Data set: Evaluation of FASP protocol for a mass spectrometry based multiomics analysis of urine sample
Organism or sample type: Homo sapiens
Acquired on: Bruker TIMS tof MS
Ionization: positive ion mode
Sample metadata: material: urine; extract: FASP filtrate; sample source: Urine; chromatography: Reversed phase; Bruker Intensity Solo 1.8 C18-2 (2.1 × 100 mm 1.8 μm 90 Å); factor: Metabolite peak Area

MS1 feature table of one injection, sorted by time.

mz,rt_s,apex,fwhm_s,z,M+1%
174.121,254,9.6e3,18,-,-
287.083,255,2.8e3,21,-,-
442.101,256,2.4e3,23,-,-
165.052,260,2.4e3,19,-,-
187.055,260,1.8e3,14,-,-
443.106,262,4.7e3,24,-,-
152.055,262,1.9e3,7,-,-
284.016,263,7.1e3,29,-,-
185.090,263,3.4e3,20,-,-
523.062,263,7.8e3,24,-,-
263.037,264,7.5e3,29,-,-
264.031,264,3.7e3,26,-,-
156.062,264,3.0e3,39,-,-
419.162,264,1.9e3,14,1,27
171.085,265,8.9e3,35,1,12
199.080,265,7.0e3,29,-,-
130.063,265,5.3e3,15,-,-
157.074,265,4.2e3,8,-,-
245.008,265,2.3e3,11,-,-
380.151,265,1.9e3,6,-,-
136.074,266,4.5e3,18,-,-
489.887,266,2.2e3,3,3,56
204.061,266,2.0e3,21,-,-
217.068,266,1.7e3,8,-,-
175.084,266,8.8e3,9,1,13
201.019,266,3.0e3,8,-,-
524.065,266,1.9e3,15,-,-
218.045,267,4.0e3,10,1,19
158.058,267,3.4e3,12,-,-
121.063,267,2.1e3,9,-,-
91.053,268,1.7e3,11,-,-
234.040,268,3.4e3,9,1,17
230.111,268,2.7e3,8,-,-
360.124,268,1.8e3,4,-,-
160.095,269,2.3e3,7,-,-
342.143,269,2.1e3,5,-,-
492.194,269,2.0e3,6,-,-
342.114,270,2.8e3,9,-,-
142.084,270,2.4e3,12,-,-
137.058,270,2.1e3,4,-,-
245.073,270,1.9e3,6,-,-
217.014,270,3.6e3,9,-,-
283.136,270,2.4e3,9,-,-
284.095,270,2.2e3,5,-,-
195.074,271,4.7e3,7,1,14
508.894,271,1.9e3,4,3,50
85.028,271,3.1e3,5,-,-
344.129,271,2.4e3,6,1,21
205.050,272,8.8e3,5,1,15
127.037,272,2.7e3,9,-,-
146.079,272,2.5e3,4,-,-
86.059,272,2.2e3,8,-,-
433.140,272,2.0e3,6,1,26
168.061,273,4.8e3,8,-,-
535.218,273,4.1e3,4,1,23
526.120,273,1.8e3,4,-,-
212.100,273,7.8e3,10,1,17
270.152,273,4.9e3,5,-,-
260.055,273,4.6e3,9,1,21
347.151,273,4.3e3,9,1,19
182.127,273,2.7e3,5,-,-
265.082,273,2.7e3,12,-,-
169.059,273,1.9e3,8,-,-
218.078,274,5.6e3,7,-,-
248.100,274,3.0e3,4,-,-
229.170,274,5.2e3,8,-,-
302.131,275,3.4e3,9,-,-
352.157,275,2.1e3,5,1,21
210.073,275,1.9e3,6,-,-
509.222,275,1.7e3,2,2,35
295.119,275,4.4e3,5,1,19
250.071,275,3.9e3,5,1,16
386.108,275,2.7e3,5,1,28
254.157,275,2.5e3,5,-,-
369.037,275,2.3e3,11,-,-
240.084,275,2.0e3,9,-,-
513.125,275,1.8e3,5,-,-
316.092,276,4.9e3,7,1,18
314.129,276,2.3e3,9,-,-
136.037,276,1.8e3,9,-,-
276.213,277,3.8e3,5,1,25
546.577,277,3.7e3,4,3,78
265.126,277,2.4e3,5,-,-
439.105,277,2.0e3,9,-,-
351.661,277,1.8e3,8,-,-
332.141,277,2.9e3,13,-,-
139.048,278,6.3e3,5,1,7
214.141,278,3.6e3,4,-,-
116.069,278,2.5e3,10,-,-
445.085,278,4.2e3,4,1,21
334.084,278,2.6e3,6,1,24
320.141,278,2.4e3,9,-,-
455.124,278,1.9e3,6,-,-
435.203,279,1.9e3,5,2,57
134.025,279,1.9e3,6,-,-
247.072,279,1.8e3,5,-,-
448.150,280,4.8e3,4,1,20
300.072,280,4.1e3,5,1,17
60.080,280,3.7e3,11,-,-
542.241,280,2.0e3,3,3,79
266.104,280,1.8e3,5,-,-
352.112,280,1.7e3,8,-,-
249.051,281,7.2e3,7,-,-
230.110,281,5.0e3,6,1,17
150.089,281,2.9e3,6,-,-
322.139,281,2.2e3,6,-,-
192.030,281,1.8e3,6,-,-
328.146,281,1.8e3,10,-,-
209.042,281,5.8e3,5,1,14
80.049,281,4.0e3,7,-,-
203.046,281,3.2e3,10,-,-
180.100,281,1.8e3,20,-,-
356.129,281,1.8e3,7,-,-
438.102,282,8.0e3,9,-,-
227.052,282,7.5e3,4,-,-
240.033,282,7.0e3,6,1,11
175.105,282,4.8e3,8,-,-
322.081,282,2.0e3,15,-,-
108.043,282,1.7e3,6,-,-
152.030,282,2.7e3,8,-,-
244.151,283,8.2e3,4,-,-
199.105,283,6.3e3,6,1,12
157.095,283,4.4e3,6,-,-
308.149,283,4.3e3,4,1,31
285.050,283,3.0e3,4,-,-
110.058,283,2.6e3,6,-,-
137.044,283,2.6e3,4,-,-
67.041,283,2.5e3,7,-,-
455.205,283,2.0e3,5,-,-
290.048,283,1.9e3,3,-,-
234.095,283,1.7e3,5,-,-
112.074,284,5.8e3,6,1,12
316.110,284,4.7e3,5,-,-
187.105,284,3.7e3,8,-,-
164.080,284,3.7e3,4,-,-
84.044,284,2.8e3,7,-,-
51.022,284,2.6e3,6,-,-
292.199,284,2.3e3,4,-,-
152.055,284,1.9e3,4,-,-
88.038,284,6.7e3,8,-,-
242.043,284,6.2e3,8,1,14
53.038,284,4.1e3,7,-,-
259.071,284,4.0e3,7,-,-
332.088,284,3.8e3,7,1,26
314.076,284,3.0e3,6,-,-
269.084,284,2.3e3,4,-,-
292.099,284,2.3e3,6,-,-
314.120,284,2.2e3,4,-,-
53.001,284,2.0e3,9,-,-
237.121,284,2.0e3,7,-,-
65.038,284,1.9e3,12,-,-
196.004,284,1.9e3,4,-,-
78.033,284,1.7e3,6,-,-
220.061,285,9.4e3,7,-,-
223.105,285,3.1e3,5,-,-
46.065,285,3.0e3,5,-,-
224.089,285,2.2e3,6,-,-
240.121,285,2.0e3,7,-,-
284.096,285,1.9e3,3,-,-
473.218,285,1.7e3,4,1,36
130.048,285,9.0e3,8,1,7
302.204,285,7.8e3,4,1,15
224.125,285,5.9e3,6,-,-
187.055,285,4.5e3,7,-,-
177.100,285,2.0e3,6,-,-
456.203,286,1.8e3,8,-,-
301.135,286,4.9e3,6,-,-
251.147,286,3.7e3,6,-,-
166.048,286,3.3e3,6,-,-
402.170,286,2.8e3,9,1,26
243.094,286,2.4e3,6,-,-
343.084,286,2.1e3,6,-,-
536.166,286,2.0e3,5,1,40
195.110,287,7.7e3,4,1,12
72.080,287,7.0e3,8,-,-
297.141,287,5.5e3,7,1,13
173.053,287,4.8e3,9,-,-
240.083,287,4.2e3,6,1,23
118.084,287,3.8e3,7,-,-
342.114,287,3.3e3,7,-,-
283.126,287,2.4e3,6,-,-
289.082,287,2.2e3,10,-,-
69.008,287,2.1e3,5,-,-
160.074,287,2.0e3,6,-,-
694.139,287,1.9e3,4,-,-
512.098,287,1.7e3,4,1,49
272.120,287,9.6e3,9,1,21
365.090,287,9.5e3,3,1,15
547.132,287,6.7e3,4,1,29
196.142,287,4.3e3,5,1,22
140.043,287,3.4e3,5,-,-
169.131,287,2.9e3,6,-,-
166.022,287,2.6e3,4,-,-
213.121,287,2.6e3,7,-,-
483.115,287,2.0e3,6,-,-
82.064,287,1.8e3,6,-,-
169.059,287,1.7e3,9,-,-
226.115,288,6.5e3,8,-,-
244.126,288,4.4e3,7,-,-
264.086,288,4.4e3,7,-,-
148.037,288,3.2e3,6,-,-
558.244,288,3.1e3,5,2,63
153.038,288,2.8e3,4,-,-
729.174,288,2.6e3,4,1,39
166.084,288,2.0e3,5,-,-
279.092,288,1.8e3,9,-,-
212.089,289,7.7e3,6,1,13
162.020,289,6.3e3,9,-,-
310.172,289,2.4e3,8,-,-
285.079,289,1.8e3,5,-,-
165.073,289,1.7e3,5,-,-
125.069,289,3.5e3,7,-,-
303.187,289,3.5e3,4,-,-
293.110,289,3.2e3,7,-,-
195.063,289,3.2e3,5,-,-
60.044,289,3.1e3,6,-,-
197.089,289,2.2e3,8,-,-
260.146,289,2.0e3,6,-,-
447.101,289,1.9e3,5,-,-
254.108,290,9.5e3,8,1,12
651.158,290,8.2e3,4,1,34
150.053,290,7.4e3,5,1,12
348.064,290,6.7e3,5,1,24
504.187,290,5.3e3,5,1,30
61.039,290,4.4e3,8,-,-
181.095,290,3.3e3,6,-,-
348.135,290,2.7e3,10,1,30
173.090,290,7.1e3,6,1,11
128.069,290,7.0e3,5,-,-
301.172,290,6.4e3,5,1,21
316.093,290,3.1e3,7,1,29
160.095,290,2.6e3,6,-,-
358.145,290,2.0e3,12,1,35
214.116,290,1.8e3,5,-,-
265.082,291,8.2e3,6,1,13
322.102,291,8.0e3,6,1,15
549.239,291,6.3e3,4,2,56
361.167,291,6.2e3,6,1,16
243.069,291,5.3e3,5,-,-
300.053,291,4.8e3,8,-,-
127.085,291,3.9e3,5,-,-
58.064,291,3.6e3,7,-,-
318.150,291,3.6e3,5,1,18
56.049,291,3.1e3,22,-,-
361.135,291,2.4e3,5,-,-
341.079,291,2.1e3,5,-,-
322.035,291,1.9e3,9,-,-
304.098,292,8.4e3,6,1,19
484.160,292,6.3e3,5,1,23
434.135,292,1.8e3,5,-,-
298.111,292,1.8e3,4,-,-
182.126,292,7.8e3,5,1,12
166.070,292,4.9e3,5,-,-
283.138,292,2.8e3,5,-,-
267.167,292,2.7e3,4,-,-
271.071,292,2.4e3,5,-,-
134.025,292,1.9e3,5,-,-
575.187,293,7.2e3,5,1,33
194.101,293,3.6e3,5,-,-
300.072,293,3.2e3,5,-,-
345.125,293,3.0e3,4,-,-
263.147,293,2.3e3,3,-,-
285.152,293,8.0e3,4,1,17
132.064,293,4.1e3,11,-,-
285.050,293,3.0e3,3,-,-
403.225,293,2.5e3,5,1,21
287.120,293,2.2e3,8,-,-
287.102,293,2.0e3,4,-,-
451.113,293,1.8e3,7,-,-
229.054,293,1.7e3,4,-,-
282.141,294,8.5e3,5,-,-
538.120,294,7.0e3,4,1,18
86.095,294,6.6e3,5,-,-
200.089,294,5.8e3,7,-,-
204.063,294,5.5e3,5,1,22
210.073,294,5.4e3,4,-,-
293.071,294,5.2e3,4,1,17
346.050,294,3.6e3,6,1,18
156.136,294,3.5e3,4,-,-
256.174,294,2.7e3,4,-,-
397.178,294,2.0e3,5,-,-
380.142,294,1.9e3,5,-,-
251.035,294,1.9e3,4,-,-
413.137,294,1.8e3,4,1,34
226.141,294,4.6e3,5,1,18
172.094,294,4.4e3,7,-,-
221.089,294,3.4e3,5,1,16
133.048,294,3.2e3,3,-,-
343.146,294,3.0e3,4,-,-
218.100,294,2.4e3,6,-,-
218.045,294,2.2e3,6,-,-
57.033,294,2.1e3,3,-,-
248.056,294,2.1e3,5,-,-
363.122,294,2.0e3,3,-,-
222.072,294,1.9e3,6,-,-
328.183,294,1.9e3,4,-,-
540.135,294,1.9e3,3,-,-
275.104,294,1.7e3,7,-,-
302.156,295,4.8e3,5,1,23
348.113,295,3.4e3,3,-,-
341.069,295,2.8e3,4,-,-
215.136,295,2.6e3,5,-,-
513.125,295,2.5e3,4,-,-
144.100,295,2.1e3,6,-,-
270.106,295,1.7e3,6,-,-
242.042,296,3.6e3,7,-,-
383.187,296,3.2e3,4,-,-
525.126,296,2.8e3,4,-,-
447.118,296,2.6e3,4,1,29
364.106,296,2.0e3,2,-,-
499.149,296,1.8e3,4,-,-
361.098,296,3.2e3,4,1,28
195.074,296,2.4e3,9,-,-
226.065,296,2.3e3,5,-,-
273.141,296,2.0e3,5,-,-
189.036,296,2.0e3,4,-,-
137.044,296,1.9e3,5,-,-
308.112,296,1.8e3,5,-,-
259.125,296,1.8e3,7,-,-
150.028,297,5.0e3,5,-,-
42.033,297,4.5e3,5,-,-
69.044,297,3.7e3,5,-,-
55.028,297,3.3e3,6,-,-
144.063,297,3.0e3,6,-,-
380.107,297,2.9e3,8,-,-
541.120,297,2.8e3,4,1,40
67.028,297,2.4e3,5,-,-
254.099,297,2.0e3,5,-,-
329.111,297,1.8e3,4,-,-
204.084,297,6.6e3,5,1,11
436.181,297,5.4e3,5,1,24
183.110,297,4.6e3,6,1,17
199.080,297,4.4e3,23,-,-
515.144,297,4.3e3,4,1,22
224.089,297,3.1e3,5,-,-
433.140,297,2.4e3,4,1,42
262.125,297,2.1e3,5,-,-
713.179,297,2.0e3,3,-,-
53.013,297,2.0e3,7,-,-
130.048,298,5.3e3,9,-,-
531.137,298,4.1e3,4,1,30
205.030,298,3.4e3,6,-,-
342.161,298,2.4e3,6,-,-
88.038,298,2.4e3,6,-,-
339.115,298,2.2e3,6,-,-
895.221,298,2.2e3,4,1,50
400.119,298,1.8e3,5,-,-
879.225,298,1.7e3,3,-,-
262.162,299,6.3e3,5,1,15
547.132,299,2.9e3,5,1,34
729.174,299,2.2e3,3,1,27
152.030,299,1.7e3,6,-,-
357.125,299,6.7e3,5,1,23
267.131,299,4.7e3,5,1,20
334.156,299,4.3e3,6,1,23
220.061,299,3.9e3,6,-,-
269.146,299,3.8e3,4,1,16
252.086,299,3.4e3,7,-,-
69.008,299,3.3e3,5,-,-
282.116,299,2.4e3,4,-,-
451.126,299,2.2e3,3,-,-
429.166,299,1.8e3,4,-,-
70.039,299,1.7e3,3,-,-
155.054,300,6.0e3,3,-,-
375.219,300,5.3e3,5,1,19
420.144,300,3.6e3,5,1,28
289.172,300,3.0e3,4,-,-
299.156,300,1.9e3,5,-,-
231.077,300,1.9e3,5,-,-
387.072,300,1.8e3,4,-,-
278.109,300,1.7e3,3,-,-
243.051,300,1.7e3,5,-,-
468.190,300,4.1e3,3,1,32
313.172,300,2.6e3,8,-,-
456.719,300,2.5e3,3,2,54
148.110,300,2.1e3,8,-,-
126.028,300,1.8e3,3,-,-
84.043,300,1.7e3,8,-,-
271.125,300,1.7e3,6,-,-
329.167,301,6.2e3,6,1,21
281.146,301,4.4e3,5,-,-
307.061,301,2.1e3,3,-,-
269.109,301,7.0e3,4,1,13
184.094,301,4.4e3,6,1,19
300.139,301,2.9e3,4,2,39
389.125,301,2.4e3,6,1,35
136.012,301,2.4e3,3,-,-
283.125,301,2.3e3,9,-,-
255.141,301,2.3e3,5,-,-
316.129,301,2.2e3,6,1,22
133.048,301,2.2e3,5,-,-
55.053,301,2.1e3,5,-,-
376.087,302,7.3e3,5,1,21
651.218,302,3.0e3,3,1,47
85.027,302,2.7e3,6,-,-
301.135,302,2.5e3,6,-,-
239.097,303,7.7e3,5,-,-
303.187,303,3.6e3,5,1,19
352.098,303,2.1e3,5,-,-
209.126,303,7.5e3,5,1,17
